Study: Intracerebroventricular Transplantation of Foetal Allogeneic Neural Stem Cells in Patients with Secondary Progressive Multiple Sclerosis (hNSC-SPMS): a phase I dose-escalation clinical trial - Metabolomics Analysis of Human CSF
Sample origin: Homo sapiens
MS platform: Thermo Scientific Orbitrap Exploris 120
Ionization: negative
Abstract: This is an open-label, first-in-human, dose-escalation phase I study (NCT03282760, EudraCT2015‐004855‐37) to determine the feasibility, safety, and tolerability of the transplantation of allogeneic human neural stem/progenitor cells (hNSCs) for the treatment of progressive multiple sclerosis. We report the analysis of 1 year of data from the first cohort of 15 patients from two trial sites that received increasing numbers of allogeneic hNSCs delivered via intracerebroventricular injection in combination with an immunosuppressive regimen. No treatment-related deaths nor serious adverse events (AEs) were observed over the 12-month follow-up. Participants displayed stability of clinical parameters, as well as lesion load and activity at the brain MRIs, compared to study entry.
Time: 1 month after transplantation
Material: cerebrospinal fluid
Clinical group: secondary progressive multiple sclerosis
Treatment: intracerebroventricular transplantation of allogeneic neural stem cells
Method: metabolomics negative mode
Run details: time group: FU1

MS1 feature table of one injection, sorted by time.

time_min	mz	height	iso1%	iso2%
2.03	165.056	9.3e4	-	-
2.03	251.114	7.4e4	-	-
2.03	792.576	1.2e6	51	-
2.03	270.207	6.8e5	-	-
2.03	843.595	3.6e5	-	-
2.03	101.024	3.5e5	-	-
2.03	805.580	3.0e5	-	-
2.03	854.592	2.4e5	-	-
2.03	167.020	2.1e5	-	-
2.03	417.156	2.0e5	-	-
2.03	183.103	1.9e5	-	-
2.03	389.274	1.9e5	-	-
2.03	764.545	1.4e5	-	-
2.03	281.249	1.3e5	-	-
2.03	898.579	1.2e5	-	-
2.03	820.564	1.1e5	-	-
2.03	812.581	1.0e5	-	-
2.03	821.567	9.7e4	-	-
2.03	884.563	9.5e4	-	-
2.03	768.532	9.3e4	-	-
2.03	309.171	8.2e4	-	-
2.03	467.232	7.1e4	-	-
2.03	445.138	6.7e4	-	-
2.03	347.094	6.5e4	-	-
2.04	374.044	9.0e5	12	12
2.04	375.042	7.5e5	14	-
2.04	277.144	5.0e5	-	-
2.04	427.032	4.2e5	19	44
2.04	134.866	3.8e5	-	-
2.04	180.957	3.6e5	-	-
2.04	391.056	2.1e5	-	-
2.04	433.012	1.4e5	-	-
2.04	869.675	1.2e5	-	-
2.04	872.695	8.2e4	-	-
2.04	115.004	7.5e4	-	-
2.04	357.192	7.4e4	-	-
2.04	417.211	4.7e5	-	-
2.04	225.796	4.1e5	-	-
2.04	443.196	2.8e5	-	-
2.04	471.260	9.8e4	-	-
2.04	580.362	9.7e4	-	-
2.05	163.076	1.1e6	-	-
2.05	381.232	5.6e5	-	-
2.05	152.035	3.6e5	-	-
2.05	136.863	3.2e5	-	-
2.05	846.616	2.8e5	34	-
2.05	311.117	2.4e5	-	-
2.05	182.955	1.9e5	-	-
2.05	353.215	1.2e5	-	-
2.05	136.967	1.2e5	-	-
2.05	366.268	1.2e5	-	-
2.05	255.055	1.4e6	-	-
2.05	275.114	1.0e6	-	-
2.05	227.165	7.2e5	-	-
2.05	366.222	6.8e5	-	-
2.05	321.211	6.2e5	-	-
2.05	461.116	5.8e5	-	-
2.05	316.075	3.1e5	-	-
2.05	283.050	2.6e5	-	-
2.05	125.899	1.9e5	-	-
2.05	367.262	1.9e5	-	-
2.05	333.102	1.4e5	-	-
2.05	241.002	1.1e5	-	-
2.05	191.071	1.1e5	-	-
2.05	852.612	1.1e5	-	-
2.05	112.988	1.0e5	-	-
2.05	243.160	9.9e4	-	-
2.05	765.548	7.6e4	-	-
2.05	122.951	7.4e4	-	-
2.05	215.165	7.5e5	14	-
2.05	357.014	5.7e5	32	-
2.05	257.051	1.7e5	-	-
2.05	149.945	1.4e5	-	-
2.05	227.022	1.2e5	-	-
2.05	146.035	7.1e4	-	-
2.05	118.016	6.8e4	-	-
2.06	291.016	5.0e5	-	-
2.06	305.031	4.3e5	-	-
2.06	417.322	3.5e5	28	-
2.06	869.611	3.2e5	-	-
2.06	177.056	2.7e5	-	-
2.06	469.283	2.1e5	-	-
2.06	156.912	2.0e5	-	-
2.06	283.109	1.5e5	-	-
2.06	249.841	1.2e5	-	-
2.06	265.093	9.3e4	-	-
2.06	403.252	8.1e4	-	-
2.06	153.869	8.1e4	-	-
2.06	895.155	7.7e4	-	-
2.06	319.052	6.8e4	-	-
2.06	112.923	6.7e4	-	-
2.06	132.868	1.2e6	-	-
2.06	353.031	9.3e5	-	-
2.06	401.302	7.5e5	25	-
2.06	631.123	5.0e5	-	-
2.06	489.278	3.7e5	-	-
2.06	352.033	3.6e5	15	-
2.06	387.286	3.5e5	-	-
2.06	407.265	3.3e5	-	-
2.06	91.022	2.5e5	-	-
2.06	655.159	2.2e5	-	-
2.06	335.226	1.6e5	-	-
2.06	874.491	1.6e5	-	-
2.06	329.233	1.6e5	-	-
2.06	789.613	1.4e5	-	-
2.06	426.187	1.4e5	-	-
2.06	285.207	1.2e5	-	-
2.06	832.602	1.2e5	-	-
2.06	269.889	1.1e5	-	-
2.06	810.529	1.1e5	-	-
2.06	795.551	1.0e5	-	-
2.06	138.860	8.6e4	-	-
2.06	281.015	7.5e4	-	-
2.06	503.163	7.4e4	-	-
2.06	105.955	7.4e4	-	-
2.06	429.051	7.4e4	-	-
2.06	641.091	6.5e4	-	-
2.07	229.181	6.9e5	14	-
2.07	147.947	3.2e5	-	-
2.07	289.073	2.2e5	-	-
2.07	826.597	1.8e5	57	-
2.07	284.268	1.4e5	-	-
2.07	669.175	1.3e5	-	-
2.07	98.907	1.1e5	-	-
2.07	68.996	1.0e5	-	-
2.07	201.957	1.0e5	-	-
2.07	228.991	9.3e4	-	-
2.07	155.874	9.0e4	-	-
2.07	807.194	8.9e4	-	-
2.07	118.933	8.1e4	-	-
2.07	325.166	7.6e4	-	-
2.07	843.660	7.5e4	-	-
2.07	444.198	7.2e4	-	-
2.07	855.659	7.0e4	-	-
2.07	237.150	1.3e6	15	-
2.07	540.331	8.8e5	26	-
2.07	305.067	7.2e5	-	-
2.07	237.044	6.1e5	-	-
2.07	189.092	4.0e5	-	-
2.07	805.195	2.2e5	-	-
2.07	177.092	2.1e5	-	-
2.07	379.050	2.0e5	-	-
2.07	744.140	1.8e5	-	-
2.07	473.403	1.8e5	-	-
2.07	530.302	1.5e5	-	-
2.07	241.181	1.3e5	-	-
2.07	419.283	1.2e5	-	-
2.07	405.304	1.2e5	-	-
2.07	135.895	1.1e5	-	-
2.07	730.142	1.0e5	-	-
2.07	393.105	8.9e4	-	-
2.07	381.123	8.7e4	-	-
2.07	167.108	7.2e4	-	-
2.07	339.182	6.6e4	-	-
2.08	301.060	4.9e5	-	-
2.08	271.192	4.5e5	-	-
2.08	357.123	3.9e5	-	-
2.08	343.053	3.4e5	-	-
2.08	247.843	3.0e5	-	-
2.08	256.054	2.1e5	-	-
2.08	521.137	2.0e5	-	-
2.08	381.196	2.0e5	-	-
2.08	219.103	1.6e5	-	-
2.08	283.192	1.5e5	-	-
2.08	65.015	1.4e5	-	-
2.08	417.268	1.2e5	-	-
2.08	451.292	1.2e5	-	-
2.08	593.122	1.2e5	-	-
2.08	241.217	1.2e5	-	-
2.08	127.897	1.1e5	-	-
2.08	103.004	1.0e5	-	-
2.08	509.261	1.0e5	-	-
2.08	359.011	9.9e4	-	-
2.08	794.548	9.7e4	-	-
2.08	271.888	9.7e4	-	-
2.08	804.613	8.5e4	-	-
2.08	87.045	7.7e4	-	-
2.08	213.150	9.2e5	15	-
2.08	301.006	7.7e5	-	-
2.08	803.197	4.5e5	-	-
2.08	362.062	3.7e5	-	-
2.08	293.176	3.3e5	-	-
2.08	245.845	2.4e5	-	-
2.08	367.161	2.0e5	-	-
2.08	302.005	1.7e5	-	-
2.08	421.030	1.5e5	-	-
2.08	155.108	1.3e5	-	-
2.08	282.995	1.1e5	-	-
2.08	893.156	1.0e5	-	-
2.08	509.362	1.0e5	-	-
2.08	612.261	1.0e5	-	-
2.08	251.165	8.9e4	-	-
2.08	717.125	7.9e4	-	-
2.09	352.207	7.8e5	15	-
2.09	842.592	6.0e5	-	-
2.09	375.079	4.2e5	-	-
2.09	357.228	3.0e5	-	-
2.09	403.289	2.9e5	19	-
2.09	392.309	2.8e5	-	-
2.09	403.325	2.2e5	26	-
